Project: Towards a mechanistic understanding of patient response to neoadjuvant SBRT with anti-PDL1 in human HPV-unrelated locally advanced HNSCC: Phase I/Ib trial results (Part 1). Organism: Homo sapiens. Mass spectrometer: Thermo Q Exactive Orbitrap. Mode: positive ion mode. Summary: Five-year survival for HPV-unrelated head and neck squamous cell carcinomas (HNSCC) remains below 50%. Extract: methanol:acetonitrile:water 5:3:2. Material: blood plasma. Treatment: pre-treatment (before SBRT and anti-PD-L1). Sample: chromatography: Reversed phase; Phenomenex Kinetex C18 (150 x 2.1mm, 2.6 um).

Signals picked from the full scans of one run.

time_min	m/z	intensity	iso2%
0.40	146.030	2.0e4	-
0.41	129.102	1.9e4	-
0.41	331.284	1.8e4	-
0.41	118.034	2.1e4	-
0.41	153.956	2.0e4	-
0.41	188.128	1.9e4	-
0.43	146.060	2.0e4	-
0.43	129.055	1.2e5	-
0.43	99.014	3.5e4	-
0.43	98.014	2.3e4	-
0.43	159.065	2.3e4	-
0.43	172.169	2.0e4	-
0.45	71.050	2.4e4	-
0.45	194.081	2.3e4	-
0.45	76.076	2.3e4	-
0.45	201.148	2.3e4	-
0.45	179.106	2.1e4	-
0.45	595.135	2.1e4	-
0.47	118.065	2.3e4	-
0.48	200.991	2.3e4	-
0.48	159.006	2.3e4	-
0.48	81.034	2.1e4	-
0.48	191.956	2.1e4	-
0.48	122.097	2.0e4	-
0.49	129.055	1.1e5	-
0.49	539.145	2.2e4	-
0.49	129.091	2.1e4	-
0.49	115.095	2.0e4	-
0.50	138.091	2.9e4	-
0.50	140.982	2.2e4	-
0.50	174.976	1.9e4	-
0.50	129.074	2.0e4	-
0.51	88.113	3.0e4	-
0.51	94.066	2.8e4	-
0.51	241.179	2.5e4	-
0.51	213.148	2.4e4	-
0.51	113.108	2.3e4	-
0.51	224.128	2.2e4	-
0.51	127.967	2.2e4	-
0.51	141.979	2.2e4	-
0.51	127.058	2.1e4	-
0.52	155.993	2.7e4	-
0.52	184.097	2.4e4	-
0.52	150.055	2.4e4	-
0.52	150.077	2.4e4	-
0.52	121.040	2.2e4	-
0.52	253.216	1.9e4	-
0.52	200.201	2.6e4	-
0.52	211.169	2.6e4	-
0.52	374.098	2.6e4	-
0.52	217.105	2.4e4	-
0.52	116.966	2.3e4	-
0.55	186.018	2.9e5	-
0.55	276.954	1.8e5	-
0.55	115.958	1.3e5	-
0.55	198.011	1.1e5	-
0.55	158.981	8.8e4	-
0.55	283.992	2.9e5	-
0.55	170.012	2.9e5	-
0.55	177.007	2.6e5	-
0.55	211.039	2.6e5	-
0.55	107.031	2.4e5	-
0.55	302.003	2.1e5	-
0.55	84.011	2.1e5	-
0.55	171.043	2.0e5	-
0.55	170.046	2.0e5	-
0.55	188.023	1.9e5	-
0.55	177.518	1.8e5	-
0.55	193.002	1.6e5	-
0.55	107.529	1.5e5	-
0.55	263.926	1.5e5	-
0.55	247.948	1.5e5	-
0.55	193.028	1.3e5	-
0.55	144.992	1.3e5	-
0.55	155.013	1.3e5	-
0.55	325.019	1.3e5	-
0.55	251.042	1.1e5	-
0.55	286.942	1.1e5	-
0.55	142.007	9.6e4	-
0.55	184.003	8.9e4	-
0.55	174.995	8.2e4	-
0.55	146.996	7.8e4	-
0.55	202.038	6.3e4	-
0.55	594.158	5.6e4	-
0.56	99.045	1.3e5	-
0.56	89.546	9.4e4	-
0.56	161.029	7.7e4	-
0.56	143.004	2.5e5	-
0.56	161.014	1.7e5	-
0.56	184.030	1.6e5	-
0.56	133.968	1.5e5	-
0.56	170.041	1.5e5	-
0.56	107.040	1.4e5	-
0.56	159.014	9.1e4	-
0.57	195.061	2.9e5	-
0.57	177.051	1.6e5	-
0.57	105.111	1.2e5	-
0.57	159.024	1.1e5	-
0.57	118.548	1.1e5	-
0.57	267.013	2.8e5	-
0.57	84.038	2.7e5	-
0.57	160.524	2.6e5	-
0.57	68.983	2.1e5	-
0.57	270.964	2.1e5	-
0.57	101.053	2.0e5	-
0.57	218.984	1.8e5	-
0.57	140.010	1.6e5	-
0.57	260.977	1.3e5	-
0.57	310.953	1.1e5	-
0.57	65.012	1.0e5	-
0.57	197.041	1.0e5	-
0.57	196.973	9.8e4	-
0.57	165.051	9.1e4	-
0.58	147.516	2.8e5	-
0.58	80.989	2.3e5	-
0.58	157.004	2.2e5	-
0.58	95.543	1.2e5	-
0.58	258.944	1.1e5	-
0.58	458.855	3.0e5	-
0.58	213.018	2.9e5	-
0.58	115.087	2.6e5	-
0.58	157.028	2.6e5	-
0.58	231.065	2.1e5	-
0.58	346.908	2.1e5	-
0.58	81.018	1.7e5	-
0.58	212.978	1.7e5	-
0.58	181.028	1.7e5	-
0.58	163.002	1.2e5	-
0.59	396.885	2.9e5	-
0.59	134.012	2.8e5	-
0.59	103.532	2.6e5	-
0.59	284.937	2.6e5	-
0.59	113.529	2.5e5	-
0.59	427.067	2.5e5	-
0.59	143.011	2.5e5	-
0.59	111.538	2.3e5	-
0.59	81.017	2.2e5	-
0.59	332.948	2.2e5	-
0.59	92.025	2.2e5	-
0.59	112.037	1.6e5	-
0.59	238.000	1.5e5	-
0.59	90.020	1.4e5	-
0.59	206.954	1.3e5	-
0.59	253.047	9.2e4	-
0.59	524.831	3.0e5	-
0.59	649.123	2.8e5	-
0.59	264.960	2.7e5	-
0.59	301.140	2.6e5	-
0.59	309.130	2.5e5	-
0.59	606.863	2.5e5	-
0.59	485.112	2.4e5	-
0.59	612.880	2.4e5	-
0.59	411.093	2.4e5	-
0.59	742.837	2.3e5	-
0.59	388.856	2.2e5	-
0.59	633.149	1.8e5	-
0.59	337.074	1.5e5	-
0.59	321.034	1.4e5	-
0.59	100.530	1.3e5	-
0.59	651.121	1.1e5	-
0.60	741.833	3.0e5	-
0.60	476.906	2.7e5	-
0.60	749.821	2.1e5	-
0.60	728.792	2.1e5	-
0.60	544.893	2.0e5	-
0.60	796.780	1.7e5	-
0.60	864.767	1.5e5	-
0.60	189.052	1.4e5	-
0.61	783.814	2.1e5	-
0.61	707.839	2.0e5	-
0.61	843.815	2.0e5	-
0.61	715.826	1.8e5	-
0.61	155.079	1.7e5	-
0.61	207.050	1.9e5	-
0.61	336.015	1.7e5	-
0.61	193.035	8.1e4	-
0.62	768.803	3.0e5	-
0.62	286.951	3.0e5	-
0.62	896.791	2.9e5	-
0.62	836.790	2.7e5	-
0.62	658.835	2.6e5	-
0.62	700.816	2.5e5	-
0.62	668.822	2.2e5	-
0.62	668.868	2.1e5	-
0.62	964.779	2.1e5	-
0.62	197.101	2.1e5	-
0.62	736.855	1.7e5	-
0.62	216.014	1.7e5	-
0.62	313.035	1.6e5	-
0.62	753.331	1.6e5	-
0.62	343.025	1.5e5	-
0.62	616.855	1.5e5	-
0.62	787.324	1.3e5	-
0.62	255.120	1.3e5	-
0.62	474.939	1.2e5	-
0.62	795.311	1.2e5	-
0.62	542.927	9.1e4	-
0.62	192.910	3.0e5	-
0.62	886.758	2.9e5	-
0.62	276.871	2.8e5	-
0.62	954.745	2.7e5	-
0.62	776.792	2.6e5	-
0.62	185.042	2.6e5	-
0.62	342.860	2.4e5	-
0.62	844.778	2.4e5	-
0.62	79.990	2.2e5	-
0.62	736.809	2.1e5	-
0.62	328.884	2.0e5	-
0.62	742.797	1.5e5	-
0.62	84.912	1.3e5	-
0.62	406.952	1.2e5	-
0.62	561.128	9.1e4	-
0.63	165.987	2.6e5	-
0.63	271.951	2.4e5	-
0.63	708.805	2.1e5	-
0.63	473.955	2.1e5	-
0.63	275.001	1.9e5	-
0.63	222.988	1.6e5	-
0.63	293.021	2.7e5	-
0.63	284.909	2.5e5	-
0.63	308.954	2.2e5	-
0.63	306.976	1.2e5	-
0.64	205.068	3.0e5	-
0.64	229.980	2.5e5	-
0.64	139.531	2.5e5	-
0.64	220.066	2.3e5	-
0.64	163.109	2.3e5	-
0.64	114.893	2.1e5	-
0.64	130.526	1.9e5	-
0.64	298.052	1.9e5	-
0.64	148.935	1.7e5	-
0.64	280.092	1.3e5	-
0.64	287.005	1.1e5	-
0.64	207.998	2.9e5	-
0.64	372.087	2.8e5	-
0.64	501.029	2.5e5	-
0.64	220.557	2.5e5	-
0.64	378.925	2.3e5	-
0.64	158.040	1.6e5	-
0.64	192.998	1.6e5	-
0.64	284.994	1.4e5	-
0.64	324.928	9.5e4	-
0.65	334.943	2.4e5	-
0.65	87.056	8.5e4	-
0.65	315.066	8.3e4	-
0.65	187.057	3.0e5	-
0.65	276.119	3.0e5	-
0.65	141.066	2.7e5	-
0.65	143.081	2.4e5	-
0.65	157.097	2.2e5	-
0.65	325.055	2.2e5	-
0.65	319.004	2.2e5	-
0.65	146.081	2.1e5	-
0.65	283.027	1.9e5	-
0.65	142.047	1.8e5	-
0.65	298.100	1.5e5	-
0.65	201.030	1.5e5	-
0.65	157.061	1.2e5	-
0.65	112.051	1.1e5	-
0.65	334.978	9.1e4	-
0.65	100.029	8.4e4	-
0.66	171.076	3.0e5	-
0.66	69.071	3.0e5	-
0.66	156.026	3.0e5	-
0.66	277.019	2.9e5	-
0.66	221.064	2.9e5	-
0.66	121.040	2.9e5	-
0.66	350.084	2.7e5	-
0.66	245.077	2.7e5	-
0.66	189.073	2.2e5	-
0.66	160.542	1.8e5	-
0.66	170.033	1.7e5	-
0.66	181.071	1.7e5	-
0.66	215.128	1.6e5	-
0.66	175.048	1.6e5	-
0.66	91.055	1.6e5	-
0.66	277.032	1.5e5	-
0.66	101.060	1.2e5	-
0.66	154.047	1.2e5	-
0.66	236.998	1.2e5	-
0.66	100.113	1.2e5	-
0.66	243.027	1.0e5	-
0.66	87.081	8.9e4	-
0.66	158.081	8.5e4	-
0.66	117.055	8.4e4	-
0.66	261.130	2.8e5	-
0.66	187.096	2.5e5	-
0.66	154.990	2.1e5	-
0.66	249.045	1.9e5	-
0.66	149.060	1.6e5	-
0.66	178.134	1.6e5	-
0.66	210.050	1.5e5	-
0.66	188.035	1.5e5	-
0.66	87.094	1.3e5	-
0.66	306.049	1.2e5	-
0.67	151.035	3.0e5	-
0.67	97.534	2.4e5	-
0.67	171.552	2.0e5	-
0.67	182.985	1.4e5	-
0.67	140.002	9.6e4	-
0.68	227.079	2.3e5	-
0.68	158.003	2.3e5	-
0.68	110.020	2.0e5	-
0.68	111.537	1.9e5	-
0.68	140.903	1.6e5	-
0.68	190.979	1.3e5	-
0.68	240.180	9.6e4	-
0.68	98.512	6.9e4	-
0.68	338.985	2.9e5	-
0.68	380.969	2.8e5	-
0.68	222.888	2.8e5	-
0.68	359.022	2.6e5	-
0.68	257.074	2.3e5	-
0.68	381.004	2.2e5	-
0.68	200.906	2.0e5	-
0.68	96.045	1.9e5	-
0.68	582.206	1.7e5	-
0.68	199.990	1.6e5	-
0.68	163.060	1.6e5	-
0.68	312.952	1.5e5	-
0.68	314.949	9.6e4	-
0.68	199.069	8.9e4	-
0.68	174.149	8.4e4	-
0.68	279.056	8.1e4	-
0.68	154.050	8.1e4	-
0.68	610.182	5.5e4	-
0.69	218.984	2.2e5	-
0.69	124.938	1.8e5	-
0.69	382.865	1.7e5	-
0.69	97.077	1.7e5	-
0.69	227.063	1.5e5	-
0.69	284.888	1.4e5	-
0.69	84.058	1.3e5	-
0.69	255.008	1.1e5	-
0.69	160.097	9.8e4	-
0.69	420.987	8.0e4	-
0.69	258.110	6.3e4	-
0.69	158.154	5.2e4	-
0.70	240.925	2.4e5	-
0.70	212.043	9.7e4	-
0.70	225.015	5.2e4	-
0.70	115.958	4.5e4	-
0.70	112.087	4.3e4	-
0.70	228.232	4.0e4	-
0.70	146.060	3.9e4	-
0.70	80.974	3.7e4	-
0.70	113.108	3.6e4	-
0.70	157.097	3.6e4	-
0.70	203.102	3.5e4	-
0.70	261.037	2.4e5	-
0.70	445.119	1.9e5	-
0.70	156.984	1.4e5	-
0.70	224.062	1.3e5	-
0.70	100.989	1.2e5	-
0.70	271.090	1.1e5	-
0.70	187.071	1.0e5	-
0.70	519.138	9.6e4	-
0.70	284.134	7.0e4	-
0.70	345.962	6.6e4	-
0.70	233.027	6.1e4	-
0.70	407.962	6.0e4	-
0.70	281.051	5.6e4	-
0.70	509.188	5.5e4	-
0.70	338.901	5.0e4	-
0.70	201.087	4.8e4	-
0.70	447.117	4.6e4	-
0.70	203.006	4.2e4	-
0.70	144.009	4.0e4	-
0.70	145.097	3.7e4	-
0.70	267.012	3.7e4	-
0.70	111.081	3.3e4	-
0.70	150.077	3.1e4	-
0.71	205.118	2.8e5	-
0.71	263.123	2.3e5	-
0.71	84.056	1.7e5	-
0.71	262.139	1.1e5	-
0.71	116.011	6.5e4	-
0.71	317.056	5.6e4	-
0.71	115.095	4.6e4	-
0.71	223.966	4.0e4	-
0.71	185.153	3.8e4	-
0.71	196.961	3.8e4	-
0.71	85.085	3.1e4	-
0.72	385.980	7.4e4	-
0.72	434.169	7.0e4	-
0.72	288.003	6.0e4	-
0.72	667.175	4.8e4	-
0.72	323.980	2.5e5	-
0.72	268.104	1.9e5	-
0.72	325.977	7.6e4	-
0.72	537.148	7.5e4	-
0.72	116.995	7.2e4	-
0.72	593.157	7.1e4	-
0.72	446.120	6.9e4	-
0.72	160.060	5.1e4	-
0.72	329.030	3.5e4	-
0.72	75.045	3.5e4	-
0.72	269.247	3.4e4	-
0.72	357.066	3.1e4	-
0.72	126.091	3.1e4	-
